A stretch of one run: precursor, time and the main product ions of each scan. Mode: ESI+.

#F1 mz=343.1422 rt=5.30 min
138.0499 351
139.0523 310
145.0161 245
152.0580 292
183.0771 263
184.0269 263
185.0297 310
189.0452 426
196.0899 327
204.0858 280
207.0526 245
227.0971 327
233.0650 648
240.1176 263
243.1249 263
255.0799 251
277.0955 999
278.0926 280
279.1189 251
283.0822 304
292.7311 345
321.1812 777

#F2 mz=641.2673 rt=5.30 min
177.1154 746
221.1371 626
226.9562 626
258.8885 552
277.0980 581
301.1694 656
321.1775 790
339.1817 596
354.9800 596
355.9066 626
424.4378 910
518.3043 566
540.8780 671
544.1593 581
552.2284 760
556.1303 715
559.3257 566
575.2493 626
589.7185 611
597.2514 760
597.3353 999
627.2431 641

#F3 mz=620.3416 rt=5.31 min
119.0924 78
121.0654 228
133.0844 330
147.0807 238
149.0977 118
155.0694 78
165.0922 150
166.0908 113
175.9335 81
177.1146 97
214.1172 82
221.1380 109
233.1895 679
234.1951 120
277.2156 147
321.2490 110
322.2362 113
491.2805 96
559.3827 76
603.4106 999
604.4150 278
605.4161 109

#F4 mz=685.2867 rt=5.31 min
213.1612 583
226.9522 988
287.1607 707
288.9235 500
365.2044 510
465.9955 551
473.0535 427
488.2076 531
490.8712 500
503.4400 406
516.9818 531
519.8087 447
539.2589 406
539.8505 489
574.8049 437
581.2440 395
598.3364 458
604.5232 489
614.7717 427
625.3899 395
641.3511 999
642.3637 760

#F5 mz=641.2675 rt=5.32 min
133.1080 802
142.0717 661
233.0667 591
259.0963 577
266.9248 619
289.0081 605
289.1231 690
303.1163 605
343.7074 760
371.1682 591
436.8785 605
494.2274 591
553.2990 619
554.3079 619
554.3433 731
560.8320 690
595.3654 647
597.3181 999
598.3217 647
611.4460 802
632.2907 605
639.2596 661

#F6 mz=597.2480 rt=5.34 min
161.0621 626
189.0378 494
198.9728 454
226.9559 454
321.1829 999
321.6693 565
326.1637 424
335.2605 454
350.8900 394
376.9405 454
436.2340 373
459.6982 394
473.1269 394
496.1356 383
515.3722 383
537.1168 373
552.8122 403
553.2980 383
555.8198 444
570.0963 424
574.7141 464
595.2356 595

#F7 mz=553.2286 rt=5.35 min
167.9706 567
210.1361 671
239.2464 760
257.2419 641
258.8913 537
261.1469 596
299.1626 760
302.2058 522
313.2696 999
371.1527 596
393.3011 552
442.3013 612
448.0956 671
449.9129 537
504.2125 746
519.0104 835
522.8162 537
525.2713 582
536.1258 641
542.7437 537
551.2460 567
551.3582 746

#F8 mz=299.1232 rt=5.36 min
117.0363 392
130.0428 377
140.9168 348
145.0198 577
146.0554 333
152.0604 533
156.9974 392
161.0649 355
189.0432 999
194.0970 355
196.0842 370
208.0991 466
214.9218 370
217.0602 355
232.9302 311
233.0684 510
237.0658 377
239.1666 362
261.0764 400
275.0909 422
277.0965 814
277.1575 459

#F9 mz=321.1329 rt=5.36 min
131.0500 528
146.0578 452
151.0120 355
160.1369 452
163.0609 403
167.0205 346
183.0779 596
189.0407 365
205.1816 365
218.0963 999
233.0751 845
247.2061 384
251.1102 346
255.0893 471
277.1003 471
277.1476 625
287.7778 365
301.1588 432
303.1165 365
307.1100 596
319.1799 365
319.2226 740

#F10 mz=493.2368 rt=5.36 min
141.0562 886
142.0647 773
168.0636 811
200.1018 999
240.9115 698
262.1063 717
263.0639 905
286.1064 867
288.9186 942
302.9779 735
305.9186 717
311.2455 867
314.9389 961
381.3617 811
383.1785 981
420.3277 981
423.3232 717
452.0684 698
467.1347 698
470.8103 811
477.3132 735
491.3036 754

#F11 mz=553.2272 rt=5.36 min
193.1225 681
223.0997 590
225.1820 590
288.9203 832
299.1700 863
324.8572 938
350.8903 681
351.8787 575
431.0673 560
432.4441 802
439.7824 666
443.1898 560
465.1542 999
469.7963 620
474.2143 620
522.3026 590
523.7543 529
551.0690 529
551.2465 666
551.2933 605

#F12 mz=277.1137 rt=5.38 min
126.0331 544
130.0429 431
133.8991 325
144.0592 406
156.0341 349
159.1238 366
164.9697 341
175.0770 495
189.0432 390
195.0992 406
203.0610 398
208.0648 390
210.9428 382
233.0719 999
234.1011 422
239.1268 358
241.1093 398
259.1095 374
259.1479 439
261.1377 358
265.1142 471
275.0186 374

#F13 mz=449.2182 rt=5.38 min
107.9714 517
127.0336 470
217.0751 470
275.1440 564
337.1714 999
345.2331 411
360.8790 423
365.1459 423
376.7017 552
377.1807 423
378.0507 411
380.0186 564
383.1680 458
401.2376 552
406.1911 541
408.2068 482
412.2369 517
412.7502 470
447.2249 458
447.4185 541

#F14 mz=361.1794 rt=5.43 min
226.9561 500
262.7994 500
315.8683 500
322.8985 555
329.6519 569
359.2138 999

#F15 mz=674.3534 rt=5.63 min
158.9629 84
226.9498 81
243.1214 84
354.8669 75
375.2271 84
380.1925 81
383.2637 92
413.1861 88
462.9333 77
479.2099 86
490.8356 86
501.1208 77
553.1630 88
578.3976 90
625.1805 90
626.7736 90
629.1671 86
670.4169 999
671.2530 86
671.4280 373
671.5970 60
672.4239 410

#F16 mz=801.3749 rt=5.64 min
174.9394 671
184.1045 611
226.9581 760
258.2476 611
371.1634 760
385.2132 641
386.1784 597
441.7946 597
592.2074 611
613.4733 597
663.0298 999
674.3961 701
678.3135 910
681.7797 656
702.9893 656
714.2556 671
714.8088 611
731.3042 641
773.0699 656
791.0878 656
797.4526 746
798.5488 626

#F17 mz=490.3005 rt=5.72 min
142.0589 375
143.0805 428
155.0688 419
158.9613 384
252.1464 767
288.9252 625
325.8956 419
387.1509 678
403.4493 402
410.3651 384
419.1707 517
421.1757 482
425.1848 419
437.8908 517
443.1853 437
450.2307 428
456.7604 410
460.2069 410
470.3189 428
470.9492 464
472.3551 999
477.8357 393

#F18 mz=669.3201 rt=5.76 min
216.1009 324
226.9543 318
302.1759 269
323.9013 285
348.2126 313
373.1269 258
480.2351 247
507.2428 258
518.2001 275
519.4692 247
520.2087 252
534.2206 406
539.2388 478
553.2104 395
565.1430 258
568.2291 999
568.2720 263
569.2384 362
570.2338 340
595.2230 252
627.1031 307
662.7908 269

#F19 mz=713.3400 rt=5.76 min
132.0394 624
158.9618 767
205.0403 838
214.9062 642
227.1252 785
316.8708 803
371.1845 785
394.9455 749
396.8146 714
416.9939 785
451.9420 838
470.3533 660
471.2600 678
509.3378 892
573.1512 660
574.7338 910
579.8685 999
581.5612 803
626.8541 767
639.1296 927
696.8110 714
707.6997 731

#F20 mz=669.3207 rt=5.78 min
158.9617 323
226.9493 647
267.0754 323
436.0644 338
477.5569 397
509.2264 323
510.2188 632
523.2039 543
527.1935 360
533.2117 485
537.8000 338
539.2260 999
539.5411 382
540.2389 375
543.0363 353
568.2298 822
595.2198 433
595.2538 323
600.3475 411
610.8508 345
612.8047 353
615.0085 338

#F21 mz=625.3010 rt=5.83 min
155.1119 678
200.1096 980
209.0916 735
218.0768 678
243.1195 792
245.0874 905
304.0851 716
313.9446 641
358.1591 754
379.1854 697
395.2023 754
424.9028 773
433.1275 999
439.1863 660
472.9025 829
551.8539 735
554.8401 716
555.2667 697
579.3391 697
623.4059 660

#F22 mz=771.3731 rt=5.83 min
158.9693 749
226.9541 624
257.1314 803
294.9352 820
301.1735 731
304.1818 749
373.2611 678
391.1897 999
490.2370 749
494.2942 696
498.2081 696
648.3928 678
669.8013 696
677.1027 624
683.5851 660
687.9204 856
692.9711 678
713.1088 642
748.0924 749
768.5301 696

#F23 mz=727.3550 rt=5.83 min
311.2660 867
326.9018 792
461.7276 773
464.2322 999
467.2983 735
490.5630 867
505.3172 678
515.2191 697
520.2174 830
526.8326 735
528.7296 773
541.2015 678
610.3836 867
613.0559 678
622.7503 848
636.7967 773
642.3421 867
649.3558 980
695.4509 716
716.2206 848
723.8451 735
725.4518 848

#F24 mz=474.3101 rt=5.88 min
97.1022 113
144.1059 110
200.9582 113
203.8797 106
210.1165 145
232.1293 141
236.1482 999
237.1536 166
238.1598 136
279.2332 120
311.2856 117
313.2652 117
321.7103 110
367.6741 136
410.2526 110
418.6539 127
424.7709 124
441.2669 115
445.2208 122
449.2479 180
456.3678 117
471.0576 136

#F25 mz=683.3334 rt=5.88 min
160.0603 692
169.0881 891
211.0791 676
221.1113 615
244.0299 692
261.1454 661
295.1819 768
331.1795 999
365.1223 661
378.1175 753
511.2307 661
528.1955 814
537.7918 799
549.8095 722
560.8097 692
565.1958 692
593.2614 861
596.3866 630
600.3243 661
623.3835 722
672.3851 722
681.3564 630

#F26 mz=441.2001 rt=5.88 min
167.1094 661
167.9825 661
179.0498 630
209.1208 584
277.1059 569
282.3073 738
288.9251 722
300.2425 907
305.9722 630
310.2017 692
328.3611 999
331.1687 569
347.8604 599
371.2119 753
378.8453 630
393.9897 553
402.2516 599
420.2269 753
422.0154 707
437.7497 968
438.2494 676
439.3456 815

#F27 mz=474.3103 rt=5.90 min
162.1108 353
184.8984 219
210.1203 333
218.1339 229
235.1263 258
236.1492 999
237.1553 343
237.1964 219
243.0609 214
253.1462 244
291.2328 264
351.1300 209
366.3969 249
386.8262 239
417.2544 219
427.2307 258
433.1530 313
441.7596 378
453.3267 229
453.7971 244
456.3677 249
471.3381 229

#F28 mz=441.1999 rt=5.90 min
108.0429 735
126.9451 735
141.1261 707
175.1151 763
176.9366 805
262.1366 694
305.9025 652
321.1179 638
347.1666 624
371.1656 791
383.1445 624
387.2372 832
392.7108 680
399.2718 721
412.1003 846
416.2388 721
426.1743 680
435.2261 694
438.2700 999
438.7844 694
439.2599 805
439.3100 680

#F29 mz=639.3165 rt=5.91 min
155.0749 610
158.0576 578
214.1225 505
216.0953 473
227.1553 599
272.1563 505
293.1409 589
324.1021 462
398.2189 462
402.8502 494
434.2262 462
442.1860 568
495.0871 547
507.1983 473
528.2410 536
552.1772 505
553.3140 536
578.2027 526
636.3431 484
637.3536 652
637.3906 999
639.3140 462

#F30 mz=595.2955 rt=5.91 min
111.0438 279
142.0779 338
171.0653 360
226.9514 279
243.1292 331
246.1051 382
271.1134 323
271.1495 279
285.1829 316
292.9434 338
351.9060 456
390.1755 367
425.0209 338
455.9062 301
479.7298 331
480.8112 338
509.4414 316
523.2952 316
553.4919 345
582.8147 331
591.7402 308
593.3669 999

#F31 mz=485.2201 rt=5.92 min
83.0675 529
155.0971 999
170.9872 509
186.1151 480
221.1407 480
227.1249 558
291.2270 490
333.0757 519
341.0650 509
364.9774 578
373.3037 529
397.2464 519
399.8324 578
406.1768 607
411.2280 529
412.2657 578
415.2527 519
419.2481 558
430.2092 715
437.1915 715
474.8047 490
482.2753 833

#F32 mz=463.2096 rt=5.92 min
121.0626 569
133.0818 666
205.0688 597
210.1750 680
211.1194 763
221.1466 708
227.1222 569
244.1540 735
284.1588 597
335.2624 694
353.8794 597
381.0246 624
401.1664 611
420.2142 721
439.2242 638
452.2809 999
452.8029 624
458.2158 569
460.2628 611
460.7625 818
460.8152 915
461.2804 721

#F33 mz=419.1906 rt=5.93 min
111.0459 689
169.0258 793
176.0959 689
177.1113 913
221.1466 844
253.1492 999
263.9339 741
265.1605 724
280.1080 706
313.2014 638
350.8912 827
359.1958 965
366.6671 827
371.9248 775
377.9159 896
400.7162 620
405.4701 861
411.7568 741
416.2467 793
416.8356 758
417.2419 620
417.3137 517

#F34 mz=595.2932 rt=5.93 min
147.0394 493
155.0649 986
228.1369 999
233.1927 518
241.1783 582
243.1135 645
246.1073 582
260.0594 582
261.1001 506
283.0764 544
287.1485 556
313.2367 582
367.8390 544
496.0347 720
529.3082 544
542.2759 607
567.7383 569
572.3036 544
592.1465 696
592.2762 797
593.2849 720
593.3677 797

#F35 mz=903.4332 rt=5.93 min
112.0441 866
226.9543 799
235.1048 799
260.1300 666
349.1936 733
432.1098 699
450.8641 649
470.2973 999
506.9158 683
526.1710 699
583.1218 733
587.1794 666
606.9037 699
622.9793 649
724.2794 649
741.7444 666
757.2313 666
769.4467 699
793.9185 649
810.4136 782
824.7854 749
866.0624 899

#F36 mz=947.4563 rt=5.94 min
235.0072 727
245.1873 654
258.9055 654
331.2299 672
389.2679 672
414.9486 727
443.1529 691
468.8615 654
508.7946 672
613.1500 836
670.8889 636
711.0969 763
734.6569 709
767.0806 709
852.8963 691
859.5280 691
860.5375 691
876.5347 709
943.9773 854
944.0375 999
944.9915 709

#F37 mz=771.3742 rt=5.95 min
235.1626 628
275.9010 645
286.2420 822
307.2608 645
356.9026 822
411.1470 773
480.3526 725
488.7579 612
583.8616 709
612.7653 693
630.7006 693
640.8301 789
659.1073 934
661.2750 805
665.7085 757
685.1052 628
685.3683 999
702.7797 645
703.7296 628
707.5988 950
752.1034 709
768.5312 902

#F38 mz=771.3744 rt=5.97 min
158.9616 941
226.9492 999
248.2052 388
289.1441 388
324.1443 407
327.0346 553
391.2011 417
398.8932 436
430.9185 436
486.9159 388
493.1220 436
527.2706 533
533.7142 456
632.1999 475
635.7420 485
656.0654 475
664.2454 456
695.2823 398
746.4435 398
748.5761 601
767.5383 727
768.5311 563

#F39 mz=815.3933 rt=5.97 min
158.9641 810
201.0761 754
220.9391 905
245.1214 961
275.1114 792
287.1648 924
301.1697 924
315.2180 924
377.0570 999
392.8834 792
401.1856 810
445.2993 773
463.2462 792
526.6631 886
540.8307 773
559.3953 867
591.5090 754
629.7308 924
671.5269 867
746.1119 810
759.1859 773
811.5681 754

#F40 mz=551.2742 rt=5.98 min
79.0105 577
199.0918 633
214.1190 411
215.0895 433
225.1201 588
227.1158 455
229.1083 655
259.1117 977
262.2584 533
266.0745 566
271.1492 411
287.1446 999
288.9259 444
303.1447 466
419.2677 610
468.8994 411
475.4064 500
485.3014 655
493.2325 577
498.2387 422
507.8022 477
526.2522 400

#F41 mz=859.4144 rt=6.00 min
247.2069 703
321.2170 563
329.2406 577
449.2509 619
486.8413 661
507.2824 689
515.3316 633
593.2791 661
609.8917 703
689.0319 633
697.8668 647
712.9860 788
716.8379 605
720.3850 591
747.7198 633
772.8105 619
773.4326 577
796.4028 746
811.2226 577
854.2029 605
855.5880 999
856.5895 619

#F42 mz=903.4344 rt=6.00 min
107.0872 400
135.0514 475
226.9689 366
248.2185 425
271.0146 475
311.2707 433
335.1222 965
337.0963 341
354.8940 341
365.3190 366
596.2781 349
733.4104 341
736.9010 408
740.5569 341
801.2168 374
814.4505 383
814.8026 508
823.5330 349
839.4954 475
841.8376 358
856.4783 366
899.6025 999

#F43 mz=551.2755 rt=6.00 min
142.0586 467
170.0904 523
171.0650 402
199.0935 430
200.1023 504
262.0941 485
271.1522 598
286.8952 467
287.1450 999
303.1421 672
304.8795 514
328.1944 523
373.9108 485
418.9052 476
463.7733 551
464.9224 504
467.0013 542
477.2652 560
479.2636 457
515.7925 467
539.0319 457
549.3444 523

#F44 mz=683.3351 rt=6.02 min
142.0729 536
156.0773 453
169.0830 453
214.1192 999
226.9511 731
257.1346 865
290.1298 453
317.1717 474
371.1574 474
383.7946 639
419.2229 463
477.7612 525
561.4118 463
565.2105 700
566.2169 453
583.2029 453
598.2335 628
599.2533 577
611.2097 546
650.7712 567
669.6262 505
681.4270 845

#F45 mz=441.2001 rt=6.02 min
127.1468 716
135.0839 391
156.0351 516
175.1095 366
209.1175 416
247.2008 449
276.1489 466
283.1833 366
310.3167 433
332.1768 425
352.3573 483
363.1774 483
363.8907 416
368.2077 491
413.1546 366
422.1494 458
425.1884 383
430.2686 999
438.2580 766
438.7526 782
439.2500 757
439.6784 391

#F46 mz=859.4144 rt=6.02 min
158.9642 512
181.0385 551
226.9480 602
280.0511 666
294.9318 525
314.2338 576
371.1919 538
414.8834 602
463.1010 487
646.9647 640
674.1959 551
689.3981 717
727.4438 909
751.8522 525
767.7469 563
775.3908 500
776.3774 602
784.2089 538
796.9200 551
802.4794 768
855.7453 576
856.6013 999

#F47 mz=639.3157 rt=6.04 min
113.0953 606
139.0745 500
184.1062 521
199.0900 968
274.3366 489
286.2655 489
287.1475 585
331.1825 478
375.2026 999
443.1818 500
506.8506 478
539.3007 542
547.3151 489
553.3021 935
564.0032 563
565.7908 510
569.0328 542
581.5991 489
603.5311 489
635.4583 500
636.4432 648
637.3788 585

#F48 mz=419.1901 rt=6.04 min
113.0551 274
121.0647 303
124.0826 280
161.0912 286
162.0624 325
171.0651 303
196.0797 274
199.1172 303
215.0870 297
222.9937 280
225.1233 263
260.0848 268
364.0691 291
370.8585 280
377.4245 325
391.1951 303
405.3175 308
416.2415 645
416.7446 999
416.9896 303
417.2448 303
417.3431 365

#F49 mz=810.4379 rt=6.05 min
105.0727 539
133.0859 472
165.0985 472
208.1116 640
235.1473 494
247.2025 909
248.2092 550
251.1458 629
291.2275 999
301.1424 539
313.2681 483
615.1417 505
641.9689 472
683.7932 617
684.4333 483
710.3907 516
727.4647 562
766.0387 539
769.5508 584
800.5022 516
807.4757 460
808.5277 617

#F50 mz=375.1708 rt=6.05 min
121.0668 192
147.0827 192
183.1032 216
199.1201 179
214.1221 228
214.9177 167
223.0828 204
233.0695 196
239.1829 216
243.1195 167
244.8663 167
259.0686 179
274.1455 175
277.0987 188
321.1923 188
337.0016 200
338.6730 196
359.2143 175
367.8146 224
372.2126 567
372.7125 999
373.2153 371

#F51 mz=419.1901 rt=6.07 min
121.0668 221
155.0969 271
156.0723 186
199.1256 251
243.1233 271
249.8986 236
259.1230 191
264.1567 206
277.1649 206
321.1316 211
347.8708 201
359.2406 236
363.1546 211
371.2263 211
391.1974 256
394.2139 316
394.7119 206
415.4185 286
416.2437 999
416.7344 371
417.2505 396
419.1850 522

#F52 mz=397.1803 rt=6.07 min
54.0852 356
133.0838 237
183.0789 265
199.0891 260
210.0969 231
222.9283 231
251.0782 254
253.0730 248
261.1062 237
284.1417 333
291.9628 288
331.1679 260
347.0511 282
347.1808 260
367.1355 265
372.7192 248
375.2280 231
382.1824 231
382.2136 231
394.2279 999
394.7299 632
395.2296 288

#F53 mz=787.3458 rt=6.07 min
220.9304 599
247.2070 670
310.1940 585
314.8407 571
321.1174 585
324.8686 571
378.1205 585
422.8610 557
433.7239 542
463.2508 528
560.7566 542
610.9292 728
658.7086 642
659.1581 585
660.8552 614
668.3394 599
712.0834 557
717.2325 670
744.4257 999
751.4539 571
770.9865 742
783.3120 542

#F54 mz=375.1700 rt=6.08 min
136.9147 148
140.0382 156
151.0351 177
180.0012 185
182.0734 195
183.0924 159
189.0453 188
215.0928 181
246.1101 148
265.1732 199
279.1860 181
295.9612 159
313.2081 297
326.8765 185
328.0396 152
328.6922 166
350.7027 163
356.1472 148
372.2140 264
372.7173 999
372.8767 203
373.2198 246

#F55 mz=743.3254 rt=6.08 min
235.1350 637
319.2552 622
331.1679 666
369.2584 710
381.1873 564
433.0984 564
466.5243 550
479.2453 680
489.1317 637
503.9091 666
558.8123 608
565.1046 579
648.1899 608
651.7663 854
654.3459 738
663.9741 593
666.1241 579
681.1939 695
685.3289 622
699.3981 999
701.2189 564
723.0046 622

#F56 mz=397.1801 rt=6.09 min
132.9394 214
133.0679 181
141.0550 172
189.0884 191
191.1048 228
215.0871 181
216.0921 232
243.1227 191
262.0915 214
271.1557 204
282.2801 204
301.1442 321
321.1211 251
341.0392 172
347.1366 223
372.2279 195
377.0768 218
394.2284 999
394.7326 395
395.2366 376
395.2802 242
395.4218 177

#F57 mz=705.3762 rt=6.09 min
95.9116 230
121.0681 243
133.0862 843
136.9707 282
147.0836 560
167.1245 248
170.1659 256
177.1128 999
210.1201 278
221.1375 356
247.2033 513
255.1611 278
265.1661 448
267.1814 321
273.2232 252
284.1788 239
291.2302 578
292.2293 296
335.2567 430
577.5994 261
639.4069 851
702.4022 287

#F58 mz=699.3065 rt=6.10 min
151.1135 396
158.9618 377
233.0619 386
239.2477 434
241.1628 462
264.9239 358
288.9280 999
301.1357 528
358.1480 434
362.9160 434
383.2298 537
394.7240 509
397.2343 415
419.1797 971
420.1848 481
421.1964 471
431.2992 405
448.8213 358
453.2669 377
484.2112 396
537.3711 377
591.2798 481

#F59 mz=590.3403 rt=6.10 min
133.0855 290
155.0648 233
156.0103 238
210.0884 228
214.1135 217
227.1281 295
227.9565 233
243.1193 429
249.2323 254
274.2316 243
278.2115 223
292.2453 316
331.1790 254
335.2538 264
450.8554 228
461.2105 243
501.0014 305
509.2671 403
537.3157 254
573.4026 999
574.3976 269
588.3755 269

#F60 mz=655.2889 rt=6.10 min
112.0714 782
157.1058 965
200.9522 699
215.0579 732
230.0372 683
233.0741 649
243.0979 600
258.0704 732
350.1050 716
364.1870 666
372.2164 832
379.9027 749
395.0957 616
505.0089 600
509.2029 600
529.4255 699
531.6162 782
571.7323 799
585.4157 816
611.3468 716
633.3019 999
653.2916 732

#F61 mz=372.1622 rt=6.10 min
147.0466 602
161.0610 510
165.9510 520
183.0818 551
183.1141 571
207.0500 479
227.1311 459
234.0746 439
237.0552 652
244.1383 510
257.2241 785
262.1331 449
288.9213 520
321.1188 520
343.1627 439
350.1967 469
350.7010 999
351.2005 602
352.1894 530
353.1317 561
365.2206 571
372.1663 489

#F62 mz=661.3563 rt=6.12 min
133.0882 999
147.0816 263
165.0908 378
177.1136 712
191.1059 256
209.1164 231
221.1401 315
247.2043 589
265.1672 438
291.2303 466
292.2310 259
301.1310 291
309.1918 400
335.2594 463
353.2158 319
386.2355 252
529.3777 228
535.3083 319
595.3755 368
617.4332 291
657.3928 284
658.3856 347

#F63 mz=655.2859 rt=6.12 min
226.9480 413
233.0664 489
301.8857 402
322.1278 532
350.2060 478
358.8717 554
364.8940 402
375.2711 500
377.1738 445
385.1725 424
385.9344 445
479.2636 434
513.3472 489
547.0646 500
547.2507 489
570.8626 489
584.9543 445
598.2781 521
606.1689 445
611.3529 402
612.3568 999
650.5032 554

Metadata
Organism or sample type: Cyanobacteria
Instrument: maXis
Preparation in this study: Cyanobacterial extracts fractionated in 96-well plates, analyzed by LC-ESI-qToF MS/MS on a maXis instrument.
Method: LC-ESI-qToF MS/MS, maXis
Title: Cyanobacteria
